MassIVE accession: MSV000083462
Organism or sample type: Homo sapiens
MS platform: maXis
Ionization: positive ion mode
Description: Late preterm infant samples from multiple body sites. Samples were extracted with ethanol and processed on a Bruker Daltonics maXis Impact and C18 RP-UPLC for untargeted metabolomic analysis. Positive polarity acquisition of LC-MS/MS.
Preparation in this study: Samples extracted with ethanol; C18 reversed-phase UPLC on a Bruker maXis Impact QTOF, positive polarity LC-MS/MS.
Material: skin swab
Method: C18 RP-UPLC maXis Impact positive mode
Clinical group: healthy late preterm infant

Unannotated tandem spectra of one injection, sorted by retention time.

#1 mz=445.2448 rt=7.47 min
mz,intensity
445.2447,15
443.3464,100
390.1833,1
389.1809,7
371.1692,1
343.1748,1
333.1158,3
315.1052,5
259.0408,4
179.0730,5

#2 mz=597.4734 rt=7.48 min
mz,intensity
595.4047,4
595.2684,14
594.4092,4
553.4451,4
442.7398,5
442.2404,4
415.2666,8
386.6760,5
385.2611,11
384.7588,35
384.2541,70
371.2434,5
362.7427,5
362.2415,7
358.1447,5
330.1058,6
318.2136,5
302.0701,5
274.0483,10
246.0119,6
227.2464,4
221.1458,7
183.2156,15
177.1167,42
175.0993,6
134.0906,10
133.0892,100
127.1495,5
117.0962,6
113.1349,8
99.1215,4
97.1039,4
89.0626,53
87.0488,5
85.1040,13
71.0912,6

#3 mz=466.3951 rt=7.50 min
mz,intensity
345.2433,4
318.2192,7
296.2038,8
293.1208,5
283.1842,13
277.1005,7
252.1742,48
237.0605,6
199.0068,18
195.1293,6
180.9940,80
178.1180,10
177.1176,36
177.0844,7
162.9821,14
161.0702,11
152.9996,15
151.1006,8
139.0596,5
133.0894,91
111.1162,4
90.0690,5
89.0629,100
85.1047,31
71.0878,12

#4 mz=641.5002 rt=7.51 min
mz,intensity
638.4360,3
592.3924,1
575.4219,2
459.2893,2
428.7811,1
428.2823,3
362.2452,2
340.2271,2
339.1193,1
338.1169,19
337.1136,76
327.2106,3
326.2089,15
325.2068,100
315.3039,1
271.2701,3
269.1369,1
227.2419,1
221.1430,3
183.2161,6
177.1169,20
175.1035,1
161.1234,2
135.1051,1
134.0927,2
133.0889,38
131.0727,2
127.1525,2
117.0958,2
113.1381,2
97.1032,2
90.0665,2
89.0627,22
87.0472,2
85.1055,4
71.0890,2

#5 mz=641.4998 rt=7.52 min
mz,intensity
639.4297,1
638.4302,3
575.4320,2
459.2969,1
428.7849,1
428.2840,2
340.2214,2
339.1187,2
338.1163,18
337.1140,71
327.2158,4
326.2111,18
325.2068,100
315.2975,3
271.2669,2
265.1726,2
239.1517,1
221.1422,3
183.2164,6
178.1211,2
177.1166,18
175.0997,2
141.1652,2
135.1072,1
134.0932,5
133.0898,40
127.1518,2
125.1381,1
117.0946,5
113.1348,3
111.1219,1
99.1192,2
97.1036,1
89.0626,22
87.0462,4
85.1046,6

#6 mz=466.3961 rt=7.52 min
mz,intensity
318.7164,7
318.2144,12
296.2020,10
283.1816,16
252.1747,27
239.1589,13
237.0571,7
199.0062,17
195.1277,14
183.2177,6
180.9945,71
177.1180,33
162.9882,12
161.0655,12
152.9958,7
135.1180,7
134.0909,5
133.0891,81
107.0780,7
99.1212,6
90.0660,6
89.0633,100
85.1036,30
71.0895,13

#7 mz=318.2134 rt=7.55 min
mz,intensity
318.2127,100
303.1202,5
301.2139,4
296.7025,4
296.2043,13
295.1082,4
277.1041,27
275.1930,5
274.1881,8
252.1701,4
252.0873,4
251.0866,45
233.0755,26
227.1093,19
225.0678,7
207.0591,30
205.0997,19
189.0520,9
183.0843,8
181.0419,11
174.0753,4
163.0314,13
161.0697,19
160.0649,4
151.0684,7
150.0649,18
149.0642,31
145.0214,7
139.0575,4
119.0077,4
106.0401,7
105.0362,12

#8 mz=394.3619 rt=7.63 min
mz,intensity
195.1293,81
177.1142,25
151.0985,28
133.0900,100
89.0630,76
71.0888,41

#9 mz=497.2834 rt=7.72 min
mz,intensity
497.2850,100
495.3611,5
459.3102,4
442.2241,4
441.3238,5
441.2197,12
433.1991,3
395.2128,5
261.1173,3
133.0893,6
105.0327,3
101.0586,3

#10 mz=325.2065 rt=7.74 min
mz,intensity
325.2047,31
215.0281,10
197.0193,6
187.2293,10
186.2258,100
184.2113,9

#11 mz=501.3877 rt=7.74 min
mz,intensity
501.3875,100
499.3839,14
499.2867,1
498.3670,1
498.2874,2
451.2156,2
434.2134,1
433.2029,4
416.1991,1
415.1940,2
397.1813,1

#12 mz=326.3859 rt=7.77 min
mz,intensity
326.3860,100
215.0313,1
187.2305,2
186.2254,18
184.2095,2

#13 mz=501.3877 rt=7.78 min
mz,intensity
501.3874,100
499.3845,12
499.3247,2
499.2901,1
498.2863,4
451.2218,1
435.2030,1
433.2033,3
415.1925,2
397.1814,1
261.1127,1

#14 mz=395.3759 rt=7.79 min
mz,intensity
395.3763,65
337.1103,14
255.2180,15
241.2018,23
195.1253,13
187.1478,15
185.1358,16
177.1154,13
175.1501,16
173.1365,27
163.1516,19
161.1378,13
160.1263,19
159.1202,42
157.1017,37
149.1356,23
147.1196,45
146.1057,18
145.1042,100
135.1220,42
133.1005,34
131.0874,46
123.1173,20
121.1057,32
119.0856,22
109.1014,35
95.0873,25
91.0580,14
81.0727,20

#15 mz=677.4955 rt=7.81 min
mz,intensity
677.4946,100
675.4760,2
674.4501,1
631.4058,1
367.1380,1
366.1500,14
365.1447,67
339.1153,1
338.1150,5
337.1116,31
277.1134,1

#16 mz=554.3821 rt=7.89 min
mz,intensity
554.3817,100
552.3475,2
551.6572,2
551.3714,3
551.3366,3

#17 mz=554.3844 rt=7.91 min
mz,intensity
554.3828,100
552.3774,2
551.8807,2
551.3953,4
337.1086,2

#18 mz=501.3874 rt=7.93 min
mz,intensity
501.3864,100
499.3870,23
451.2161,1
433.2011,3
415.1909,1
397.1778,1
261.1168,1
233.0852,1

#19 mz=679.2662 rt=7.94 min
mz,intensity
679.2647,1
677.4950,42
677.2416,2
367.1525,4
366.1448,20
366.0734,1
365.1439,100
339.1230,2
338.1173,9
337.1113,49
337.0350,1
243.1032,2

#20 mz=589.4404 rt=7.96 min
mz,intensity
589.4401,71
587.4072,2
558.0312,1
430.3826,1
429.3825,4
413.3743,2
412.3752,23
411.3718,100
393.3576,2
159.1173,1
157.1057,1
137.1334,1
135.1188,1

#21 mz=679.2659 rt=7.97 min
mz,intensity
677.4949,79
677.3452,1
677.2496,2
676.4240,1
367.1505,4
366.1475,20
365.1443,100
365.0635,1
338.1172,12
337.1120,53

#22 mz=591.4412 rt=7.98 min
mz,intensity
591.4467,5
589.4424,67
429.3767,2
413.3829,5
412.3754,30
411.3715,100
403.2452,1
393.3577,3
317.1776,1
165.0917,2
157.0914,1
107.0515,1

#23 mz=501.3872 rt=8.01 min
mz,intensity
501.3883,100
499.3869,45
498.3769,3
433.2007,2
415.1918,2
261.1104,1

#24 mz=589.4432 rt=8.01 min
mz,intensity
589.4421,100
587.3635,1
558.0177,1
413.3741,1
412.3740,7
411.3712,27

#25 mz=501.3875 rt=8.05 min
mz,intensity
501.3878,100
499.3865,26
499.2954,2
498.3781,2
498.2800,5
442.2211,3
433.1919,1
415.1907,2
385.1590,1
261.1157,2
133.9790,1

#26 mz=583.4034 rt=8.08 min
mz,intensity
583.4050,100
581.4045,5
581.3097,4
580.3934,3
558.0309,2
365.1443,2
337.1107,2

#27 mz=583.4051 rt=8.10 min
mz,intensity
583.4047,100
581.3809,3
581.3072,3
580.3907,2
558.0296,2
521.2866,2
337.1165,3
133.0857,2

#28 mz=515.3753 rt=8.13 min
mz,intensity
515.3737,100
513.3710,23
398.2726,6
397.2790,9
149.0627,5

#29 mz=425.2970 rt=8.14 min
mz,intensity
425.2978,100
180.9943,14
152.9965,6

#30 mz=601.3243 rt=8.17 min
mz,intensity
601.3238,100
599.4225,4
599.3592,1
598.4072,2
597.8660,1
546.2613,7
545.2577,14
528.2531,4
527.2512,19
502.2729,2
501.2686,4
500.2599,2
499.2540,9
472.1820,2
471.1849,12
445.2052,2
444.1926,3
443.1874,2
427.1982,1
372.1316,1
366.1407,2
365.1424,9
335.1604,1
316.1066,4
315.1033,31
287.1071,1
261.1076,1
260.0417,1
259.0386,13
241.0245,1
213.0351,1
197.0813,1
180.0746,1
179.0706,8
177.0319,2
159.0225,2

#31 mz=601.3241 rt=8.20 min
mz,intensity
601.3231,100
546.2637,4
545.2599,16
528.2525,5
527.2489,16
502.2712,1
501.2668,5
500.2565,3
499.2531,11
489.1970,1
472.1891,3
471.1841,10
445.2054,2
444.1932,1
443.1877,4
427.1963,2
425.1774,1
415.1219,1
397.1094,2
371.1298,1
369.1145,1
333.1139,1
316.1070,6
315.1032,40
287.1069,1
260.0427,2
259.0390,15
241.0288,1
233.0949,1
215.0485,1
213.0334,1
197.0829,1
180.0738,1
179.0717,13
177.0325,3
159.0225,1

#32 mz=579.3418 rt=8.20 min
mz,intensity
523.2812,1
450.2047,1
449.2013,7
421.2076,1
394.1440,1
393.1403,5
375.1267,5
347.1350,2
337.0759,3
320.0664,2
319.0641,13
293.1194,3
291.0683,3
281.0110,5
275.0728,3
265.0050,2
264.0033,9
263.0003,100
245.9913,2
244.9898,20
237.0573,8
236.0074,3
235.0045,34
219.0094,8
216.9928,8
207.0097,2
199.0041,9
191.0145,3
188.9991,2
181.9963,2
180.9934,45
162.9828,7
152.9977,6
145.0090,2
134.9866,1

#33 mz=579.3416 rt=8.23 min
mz,intensity
523.2786,1
450.2074,2
449.2022,7
393.1391,6
375.1288,5
347.1327,2
337.0749,3
320.0683,2
319.0635,13
293.1218,3
291.0677,4
281.0119,3
275.0730,3
265.0045,2
264.0031,9
263.0002,100
245.9925,2
244.9888,20
237.0573,8
236.0083,3
235.0045,38
219.0093,8
216.9939,7
207.0094,2
199.0053,9
191.0142,3
188.9986,2
181.9971,2
180.9933,46
162.9823,8
152.9973,7
145.0077,3
134.9864,1

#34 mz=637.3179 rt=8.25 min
mz,intensity
637.3176,39
583.2603,5
582.2581,33
581.2546,100
527.1924,1
526.1943,8
525.1898,27
469.1247,5
449.1585,1
394.0978,5
393.0944,33
338.0331,3
337.0294,23
325.2043,2
295.1168,2
239.0512,4
189.1678,1
147.1197,6

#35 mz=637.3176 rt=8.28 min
mz,intensity
637.3176,34
583.2597,4
582.2580,33
581.2540,100
527.1959,1
526.1959,9
525.1901,32
470.1284,1
469.1251,5
449.1547,1
394.0981,6
393.0943,41
355.0386,2
338.0333,4
337.1139,1
337.0300,27
325.2046,2
295.1158,3
283.1137,1
239.0516,5
189.1688,1
147.1188,7

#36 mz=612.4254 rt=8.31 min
mz,intensity
612.4254,100
609.8585,3
609.4315,5
609.3727,4
608.8851,2
561.2534,2
315.1026,2
269.1408,3
180.9935,2

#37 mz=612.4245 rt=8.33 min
mz,intensity
612.4256,100
610.3414,3
609.8998,1
609.4045,3
609.3445,5
608.8825,2
417.2472,2
389.1770,2
317.1812,2
315.1022,3
283.2686,1
265.1268,1
259.0379,2
209.0633,3
180.9910,1
117.0917,1

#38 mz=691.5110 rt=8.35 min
mz,intensity
691.5087,100
689.3757,13
688.4318,4
581.2524,7
337.1134,5

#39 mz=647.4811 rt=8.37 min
mz,intensity
647.4820,63
645.4384,3
645.3541,2
644.4052,2
612.9320,1
338.1123,8
337.1105,100

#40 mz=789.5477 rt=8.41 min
mz,intensity
789.5447,100
787.5211,2
552.3358,5
551.3245,14
445.2331,2
310.2874,3
184.0783,2
